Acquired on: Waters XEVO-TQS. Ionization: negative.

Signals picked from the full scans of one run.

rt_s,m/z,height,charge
114,118.508,6.1e5,-
114,174.543,6.0e5,-
116,170.893,9.2e5,-
116,172.366,7.0e5,-
116,118.892,6.2e5,-
116,135.287,6.1e5,-
118,235.122,1.3e6,-
118,98.655,1.2e6,-
118,99.039,1.1e6,-
118,292.753,1.0e6,-
118,194.523,9.4e5,-
118,157.381,9.3e5,-
118,219.754,6.6e5,-
118,170.637,6.2e5,-
120,234.866,1.3e6,-
120,173.583,1.0e6,-
122,283.596,1.3e6,-
122,263.170,1.2e6,-
122,119.148,1.0e6,-
122,60.164,9.1e5,-
122,171.149,8.7e5,-
122,134.838,8.3e5,-
124,96.925,1.1e6,-
124,175.120,8.0e5,-
124,77.136,7.4e5,-
124,76.880,6.1e5,-
126,171.085,1.5e6,-
126,175.055,9.4e5,-
126,171.213,6.9e5,-
128,61.637,1.4e6,-
128,282.764,1.3e6,-
128,157.125,1.3e6,-
131,263.042,1.3e6,-
131,117.227,1.2e6,-
131,195.164,9.2e5,-
131,173.391,8.3e5,-
131,293.265,7.9e5,-
131,61.957,6.5e5,-
133,171.277,1.2e6,-
133,135.159,8.6e5,-
133,213.414,5.7e5,-
135,293.009,1.3e6,-
135,236.595,1.2e6,-
135,234.930,1.2e6,-
135,99.167,8.4e5,-
135,59.523,7.7e5,-
135,236.979,7.5e5,-
135,96.733,6.0e5,-
135,95.324,5.0e5,-
137,195.099,1.1e6,-
139,135.031,9.7e5,-
139,208.867,9.3e5,-
139,62.085,9.2e5,-
139,199.134,8.9e5,-
139,220.138,7.5e5,-
139,174.991,6.7e5,-
139,162.568,5.5e5,-
139,62.277,4.9e5,-
141,183.252,1.5e6,-
141,233.137,1.4e6,-
141,254.717,1.4e6,-
141,119.020,8.9e5,-
141,194.907,8.5e5,-
141,170.637,8.2e5,-
141,77.136,7.2e5,-
143,209.188,9.1e5,-
143,140.474,8.5e5,-
143,304.855,7.5e5,-
143,97.182,7.4e5,-
143,59.587,5.2e5,-
145,94.428,1.2e6,-
145,171.085,1.2e6,-
145,235.058,1.2e6,-
145,173.391,9.9e5,-
145,235.186,9.3e5,-
145,169.484,9.1e5,-
145,199.390,6.9e5,-
145,284.557,6.2e5,-
147,162.760,1.1e6,-
147,174.799,9.3e5,-
147,62.149,6.1e5,-
149,292.945,1.2e6,-
149,174.735,1.1e6,-
149,60.164,9.1e5,-
149,234.546,9.0e5,-
149,98.975,6.9e5,-
149,268.741,5.8e5,-
151,156.612,9.5e5,-
151,208.932,7.3e5,-
153,283.468,1.5e6,-
153,194.843,1.1e6,-
153,234.674,9.9e5,-
153,194.587,7.5e5,-
153,62.213,6.5e5,-
155,182.804,1.6e6,-
155,263.106,1.1e6,-
155,174.927,9.2e5,-
155,134.902,9.0e5,-
155,184.661,8.0e5,-
155,171.149,6.8e5,-
155,112.424,5.8e5,-
157,113.128,8.1e5,-
157,237.107,7.8e5,-
157,59.395,7.4e5,-
157,60.100,5.6e5,-
159,234.994,1.5e6,-
159,112.744,9.0e5,-
159,112.488,5.6e5,-
161,283.276,1.4e6,-
161,112.872,1.0e6,-
161,171.405,9.2e5,-
163,154.435,1.5e6,-
163,112.680,1.5e6,-
163,117.035,1.1e6,-
163,171.021,1.0e6,-
163,213.414,8.4e5,-
165,141.243,1.1e6,-
165,183.316,8.1e5,-
165,118.572,5.0e5,-
167,98.783,1.2e6,-
167,118.700,1.1e6,-
167,163.144,9.2e5,-
167,170.957,8.6e5,-
167,234.610,7.5e5,-
167,294.802,4.4e5,-
169,268.997,1.3e6,-
169,174.735,9.2e5,-
169,119.020,7.8e5,-
169,195.099,7.1e5,-
169,62.149,4.7e5,-
169,175.312,4.3e5,-
171,116.587,1.4e6,-
171,156.868,1.1e6,-
171,175.055,1.1e6,-
171,174.991,1.0e6,-
171,140.602,9.0e5,-
171,118.956,8.5e5,-
171,173.711,7.8e5,-
171,156.612,7.4e5,-
173,117.163,1.3e6,-
173,96.797,1.2e6,-
173,61.829,9.9e5,-
173,60.164,8.0e5,-
173,232.497,7.1e5,-
175,113.000,1.1e6,-
175,112.616,1.1e6,-
175,157.253,7.9e5,-
177,99.167,1.5e6,-
177,241.078,1.3e6,-
177,98.911,1.2e6,-
177,235.122,1.0e6,-
177,60.228,9.3e5,-
177,171.085,9.2e5,-
177,163.080,8.8e5,-
177,236.979,6.9e5,-
179,232.817,1.5e6,-
179,174.863,1.4e6,-
181,116.907,1.4e6,-
181,305.111,9.3e5,-
181,304.855,8.7e5,-
181,240.885,8.5e5,-
181,59.779,8.3e5,-
181,464.928,5.1e5,-
184,282.892,1.4e6,-
184,95.324,1.1e6,-
184,255.614,8.8e5,-
184,174.927,7.0e5,-
186,283.404,1.3e6,-
186,174.799,9.6e5,-
186,195.164,9.4e5,-
186,194.843,7.5e5,-
188,62.021,1.5e6,-
188,283.276,1.5e6,-
188,233.329,1.3e6,-
188,98.783,1.2e6,-
188,174.607,1.0e6,-
188,117.035,1.0e6,-
188,235.250,8.6e5,-
188,170.829,8.1e5,-
188,118.828,6.0e5,-
188,305.239,4.2e5,-
192,255.549,1.5e6,-
192,183.252,8.0e5,-
192,174.543,7.0e5,-
192,61.701,5.4e5,-
194,224.941,1.5e6,-
194,173.455,1.4e6,-
194,208.675,9.3e5,-
196,61.957,1.2e6,-
196,157.189,1.1e6,-
196,140.538,9.1e5,-
196,175.120,7.0e5,-
196,119.084,6.9e5,-
196,208.867,6.1e5,-
198,61.893,1.4e6,-
198,219.946,1.2e6,-
198,268.869,1.1e6,-
198,304.983,8.1e5,-
198,176.913,7.0e5,-
198,59.587,7.0e5,-
200,116.843,1.2e6,-
200,117.227,6.2e5,-
202,194.779,1.1e6,-
202,234.610,7.3e5,-
202,170.893,7.3e5,-
202,217.769,6.3e5,-
204,235.186,1.5e6,-
204,156.740,1.4e6,-
204,113.064,1.1e6,-
206,155.331,1.5e6,-
206,113.000,1.0e6,-
206,100.704,8.9e5,-
208,112.936,1.4e6,-
208,232.561,1.4e6,-
208,194.651,1.3e6,-
208,293.137,1.3e6,-
208,262.657,1.2e6,-
208,77.136,1.0e6,-
208,112.744,8.1e5,-
208,241.142,7.0e5,-
210,283.468,1.3e6,-
210,98.526,1.3e6,-
210,134.967,1.3e6,-
210,119.212,8.5e5,-
210,162.824,6.0e5,-
212,140.602,1.4e6,-
212,220.906,9.6e5,-
212,98.847,9.2e5,-
212,268.933,6.3e5,-
214,61.765,1.0e6,-
214,156.804,9.0e5,-
214,241.014,7.7e5,-
214,184.981,7.3e5,-
214,112.808,4.7e5,-
216,235.058,1.3e6,-
216,263.106,1.2e6,-
216,305.303,1.0e6,-
216,268.869,6.9e5,-
216,235.314,4.9e5,-
216,76.559,4.8e5,-
218,99.167,1.5e6,-
218,262.913,1.3e6,-
218,236.787,1.1e6,-
218,173.391,9.2e5,-
218,282.764,8.1e5,-
218,262.977,7.9e5,-
218,60.164,7.2e5,-
220,172.366,1.4e6,-
220,263.234,1.4e6,-
220,135.159,1.2e6,-
220,220.074,1.2e6,-
220,76.816,1.0e6,-
220,269.317,9.0e5,-
220,195.099,8.7e5,-
220,241.206,7.6e5,-
222,254.653,1.2e6,-
222,256.382,1.1e6,-
222,293.073,6.2e5,-
224,239.157,7.2e5,-
224,156.868,6.4e5,-
224,134.838,5.9e5,-
226,282.828,1.5e6,-
226,116.907,1.3e6,-
226,217.448,6.2e5,-
228,60.100,1.2e6,-
228,61.893,1.1e6,-
228,61.957,1.0e6,-
228,59.651,9.1e5,-
230,213.350,1.5e6,-
230,61.573,9.3e5,-
230,183.316,9.1e5,-
230,62.149,7.2e5,-
232,59.972,1.0e6,-
232,195.035,9.5e5,-
232,175.120,7.0e5,-
232,293.137,6.2e5,-
235,263.042,1.1e6,-
235,174.607,8.6e5,-
235,235.122,8.4e5,-
235,234.482,6.9e5,-
235,262.721,6.8e5,-
235,157.253,5.7e5,-
237,112.552,9.4e5,-
237,163.144,8.2e5,-
237,235.250,7.8e5,-
237,76.880,7.5e5,-
239,209.060,1.0e6,-
239,140.538,1.0e6,-
239,262.913,9.6e5,-
239,98.975,8.6e5,-
239,61.701,6.3e5,-
239,240.629,5.6e5,-
241,76.944,1.0e6,-
241,194.715,9.5e5,-
241,268.997,6.6e5,-
243,262.785,1.3e6,-
243,162.888,6.1e5,-
243,292.561,5.7e5,-
245,255.614,1.1e6,-
245,232.497,8.7e5,-
245,218.601,8.6e5,-
245,118.764,7.1e5,-
245,112.808,6.0e5,-
247,234.930,1.3e6,-
247,233.073,1.3e6,-
247,282.956,1.2e6,-
247,234.610,7.2e5,-
249,200.863,1.4e6,-
249,183.252,1.3e6,-
249,59.908,1.0e6,-
249,170.893,8.1e5,-
251,60.228,1.1e6,-
251,59.779,7.7e5,-
251,77.136,7.3e5,-
253,112.680,1.2e6,-
253,173.391,1.1e6,-
253,292.945,8.9e5,-
253,283.596,8.7e5,-
253,112.488,6.2e5,-
253,208.803,6.0e5,-
255,95.324,1.2e6,-
255,62.085,1.2e6,-
255,59.715,1.1e6,-
255,254.653,1.0e6,-
255,76.687,6.8e5,-
257,62.021,1.6e6,-
257,157.189,1.5e6,-
257,116.779,1.1e6,-
257,163.016,7.7e5,-
257,205.089,7.6e5,-
259,98.526,1.0e6,-
259,117.035,9.0e5,-
259,76.751,8.0e5,-
261,235.058,1.5e6,-
261,194.779,1.4e6,-
261,156.612,1.2e6,-
261,156.676,1.2e6,-
261,98.911,1.1e6,-
261,208.996,1.0e6,-
261,174.543,7.8e5,-
261,304.983,7.3e5,-
263,173.455,1.5e6,-
263,173.839,7.9e5,-
263,157.060,7.5e5,-
263,241.206,5.5e5,-
265,213.350,1.4e6,-
265,119.020,1.1e6,-
265,187.031,7.1e5,-
265,235.378,6.3e5,-
265,262.529,5.5e5,-
267,77.008,1.1e6,-
267,241.078,8.0e5,-
267,59.844,7.8e5,-
267,194.907,7.3e5,-
269,232.433,1.3e6,-
269,156.548,1.3e6,-
269,269.253,1.3e6,-
269,236.787,1.3e6,-
269,61.637,9.0e5,-
269,156.868,8.7e5,-
269,256.446,5.3e5,-
271,117.099,1.1e6,-
271,112.936,9.1e5,-
273,61.829,1.4e6,-
273,76.623,1.3e6,-
273,116.715,1.2e6,-
275,268.869,1.3e6,-
275,98.655,1.2e6,-
275,76.880,1.0e6,-
277,170.829,1.2e6,-
277,183.381,1.1e6,-
277,234.674,7.2e5,-
277,173.519,6.7e5,-
279,255.614,1.6e6,-
279,157.125,1.5e6,-
279,194.715,8.7e5,-
279,236.979,8.4e5,-
281,98.847,1.2e6,-
281,218.601,1.0e6,-
283,263.042,1.1e6,-
283,262.657,6.9e5,-
283,169.932,6.8e5,-
285,282.892,1.4e6,-
285,239.028,1.4e6,-
285,174.671,1.2e6,-
285,233.329,8.6e5,-
288,156.932,1.4e6,-
288,170.765,1.4e6,-
288,140.538,1.2e6,-
288,162.824,1.0e6,-
290,269.125,1.4e6,-
290,235.186,1.2e6,-
290,194.843,1.1e6,-
292,62.085,1.5e6,-
292,76.816,1.3e6,-
292,213.414,9.4e5,-
294,59.395,1.5e6,-
294,183.252,1.3e6,-
294,112.744,1.3e6,-
294,162.696,9.4e5,-
